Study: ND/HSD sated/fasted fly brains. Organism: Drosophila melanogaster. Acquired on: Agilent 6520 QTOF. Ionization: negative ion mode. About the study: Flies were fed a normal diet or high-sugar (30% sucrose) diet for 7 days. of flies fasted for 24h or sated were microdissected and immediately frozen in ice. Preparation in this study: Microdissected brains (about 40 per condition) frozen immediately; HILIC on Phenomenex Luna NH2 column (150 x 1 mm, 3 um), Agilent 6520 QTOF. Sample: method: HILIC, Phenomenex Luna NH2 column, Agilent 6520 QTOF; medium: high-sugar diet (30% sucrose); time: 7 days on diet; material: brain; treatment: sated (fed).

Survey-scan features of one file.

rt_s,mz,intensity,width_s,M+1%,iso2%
1167,597.997,1.4e3,5,-,-
1167,595.004,1.1e3,4,-,-
1167,664.114,8.0e2,8,-,-
1168,708.135,2.2e3,7,-,-
1168,383.057,2.0e3,6,-,-
1168,372.859,1.4e3,8,-,-
1168,561.975,1.2e3,4,-,-
1168,421.030,1.0e3,4,-,-
1168,528.008,7.5e2,4,-,-
1169,134.047,2.0e3,7,-,-
1169,390.865,1.5e3,5,-,-
1169,211.000,1.4e3,8,-,-
1169,519.019,8.0e2,7,-,-
1169,715.096,7.8e2,6,-,-
1169,450.028,7.2e2,5,-,-
1170,481.984,1.8e3,6,-,-
1170,481.032,1.1e3,8,-,-
1170,983.996,9.2e2,23,-,-
1170,374.852,8.4e2,7,-,-
1171,248.972,1.7e3,15,-,-
1171,1041.040,1.6e3,13,-,-
1171,563.984,1.4e3,8,-,-
1171,1030.011,1.1e3,53,-,-
1171,481.989,9.7e2,8,-,-
1172,314.893,1.7e3,6,-,-
1172,512.083,1.2e3,8,40,-
1172,274.902,1.1e3,9,-,-
1173,143.012,9.7e2,14,-,-
1174,202.977,1.4e3,11,-,-
1175,202.975,1.4e3,7,-,-
1175,376.849,8.8e2,6,-,-
1177,353.028,1.3e3,11,-,-
1177,416.833,9.9e2,11,-,-
1177,158.933,8.5e2,9,-,-
1177,152.929,7.5e2,17,-,-
1178,365.164,7.8e2,14,-,-
1178,283.267,7.3e2,14,-,-
1179,300.952,1.3e3,8,-,-
1180,196.929,2.3e3,51,-,-
1180,78.044,1.6e3,17,-,-
1180,258.908,8.4e2,8,-,-
1180,294.899,8.3e2,7,-,-
1180,983.998,7.7e2,66,-,-
1183,350.848,1.1e3,23,-,-
1183,260.909,7.7e2,17,-,-
1184,412.877,1.4e3,12,-,-
1184,235.910,8.6e2,7,-,-
1184,143.107,8.3e2,32,-,-
1184,378.880,8.3e2,25,-,-
1184,392.838,7.4e2,6,-,-
1185,276.892,1.8e3,36,-,-
1186,280.909,9.7e2,29,-,-
1187,214.938,2.0e3,28,-,-
1188,152.931,9.2e2,11,-,-
1188,237.904,7.1e2,10,-,-
1189,134.925,7.6e2,20,-,-
1190,454.832,1.6e3,14,-,-
1190,414.845,1.1e3,22,-,-
1190,474.823,1.1e3,13,-,-
1191,452.815,1.1e3,10,-,-
1192,158.930,1.4e3,27,-,-
1193,428.855,1.0e3,13,-,-
1194,454.823,1.9e3,20,-,-
1194,118.953,1.5e3,45,-,-
1194,214.892,1.3e3,23,-,-
1194,291.031,1.2e3,22,-,-
1194,428.851,1.0e3,18,-,-
1194,350.854,7.3e2,6,-,-
1195,274.892,1.1e3,13,-,-
1195,238.902,8.2e2,13,-,-
1195,534.801,7.2e2,30,-,-
1196,376.845,1.6e3,27,-,-
1196,316.877,1.6e3,20,-,-
1196,255.233,1.3e3,65,-,-
1196,496.803,1.1e3,9,-,-
1196,260.911,1.0e3,14,-,-
1196,174.044,9.7e2,18,-,-
1196,470.824,8.6e2,18,-,-
1196,134.927,8.3e2,38,-,-
1196,218.907,7.1e2,11,-,-
1197,358.881,1.5e3,36,-,-
1197,396.850,1.4e3,16,-,-
1197,574.760,1.0e3,12,-,-
1197,237.903,8.0e2,6,-,-
1197,305.043,7.6e2,9,-,-
1198,436.817,2.4e3,25,-,-
1198,514.783,1.7e3,23,-,-
1198,214.896,1.3e3,7,-,-
1198,556.799,1.0e3,18,-,-
1198,472.822,8.4e2,14,-,-
1199,256.897,2.4e3,51,-,-
1199,315.881,1.5e3,21,-,-
1199,212.905,9.5e2,25,-,-
1199,297.871,9.3e2,15,-,-
1200,155.949,1.5e3,13,-,-
1200,496.795,1.2e3,7,-,-
1200,375.847,1.2e3,19,-,-
1200,138.933,1.1e3,14,-,-
1200,418.855,9.6e2,11,-,-
1200,306.075,9.1e2,18,-,-
